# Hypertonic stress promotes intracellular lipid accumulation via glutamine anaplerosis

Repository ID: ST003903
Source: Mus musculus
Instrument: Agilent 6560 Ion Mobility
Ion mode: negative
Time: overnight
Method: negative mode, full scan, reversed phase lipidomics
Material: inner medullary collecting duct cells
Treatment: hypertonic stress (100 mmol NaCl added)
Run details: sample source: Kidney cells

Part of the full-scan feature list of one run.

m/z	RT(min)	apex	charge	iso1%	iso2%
1011.7626	16.22	2.5e4	1	82	37
820.6427	16.25	7.9e4	1	53	-
708.6519	16.25	2.3e4	1	49	-
954.7525	16.28	5.5e4	1	60	22
980.7677	16.28	2.6e4	1	68	-
988.7729	16.38	3.0e4	1	71	-
964.7729	16.57	2.2e4	1	69	-
280.9978	16.57	2.2e4	-	-	-
938.7572	16.58	6.1e4	1	65	-
801.8059	16.67	4.1e4	1	63	-
982.7837	16.75	1.2e5	1	63	22
831.8155	16.75	2.7e4	1	62	30
1421.9459	17.01	2.6e4	1	76	-
966.7881	17.06	2.3e4	1	70	-
843.8525	17.21	2.6e4	1	67	-
1371.9313	17.23	6.4e4	1	90	39
916.7001	17.23	4.7e4	1	58	-
1397.9463	17.25	5.9e4	1	89	-
1423.9613	17.26	3.3e4	1	83	-
874.6900	17.33	6.7e4	1	55	17
593.4089	17.46	3.3e4	-	-	-
473.2818	17.63	3.9e4	1	34	-
1425.9780	17.64	1.3e5	1	88	-
1399.9628	17.66	1.9e5	1	84	39
1451.9927	17.66	3.8e4	1	86	-
894.9432	17.74	2.2e4	-	-	-
1373.9456	17.76	3.1e4	1	85	41
248.9728	17.96	1.9e5	1	4	-
1454.0087	18.18	5.2e4	1	92	-
1427.9933	18.19	1.5e5	1	84	41
473.2817	18.22	3.9e4	-	-	-
1401.9768	18.29	7.0e4	-	-	-
1402.9812	18.34	5.7e4	1	47	-
944.9401	18.54	2.5e4	-	-	-
341.0048	18.82	2.5e4	-	-	-
1456.0248	18.87	3.6e4	1	89	42
1431.0144	18.99	3.1e4	1	42	-
1403.9934	19.12	3.6e4	1	84	39
309.0000	19.45	2.5e4	-	-	-
405.0146	19.52	2.2e4	-	-	-
1174.0366	19.77	2.5e4	1	81	-
291.0060	19.80	2.4e4	-	-	-
113.0607	20.18	2.8e4	-	-	-
323.0097	20.33	2.3e4	-	-	-
373.0099	21.19	2.4e4	-	-	-
259.0010	22.36	2.2e4	-	-	-
810.5264	22.80	2.9e4	1	48	-
844.6060	22.82	3.8e4	1	55	18
872.6369	22.82	2.4e4	1	47	-
842.5906	22.82	2.2e4	1	56	-
788.5440	22.84	2.3e5	1	46	13
760.5126	22.84	3.6e4	1	49	-
816.5748	22.84	2.6e4	1	54	17
158.9753	22.87	6.1e4	1	14	-
666.5091	22.87	2.6e4	1	41	-
596.5255	22.97	2.6e4	1	39	-
231.0870	22.99	2.4e4	1	14	-
174.9556	23.28	3.6e4	1	5	-
130.9658	23.35	3.3e4	-	-	-
180.9731	23.50	2.9e4	-	-	-
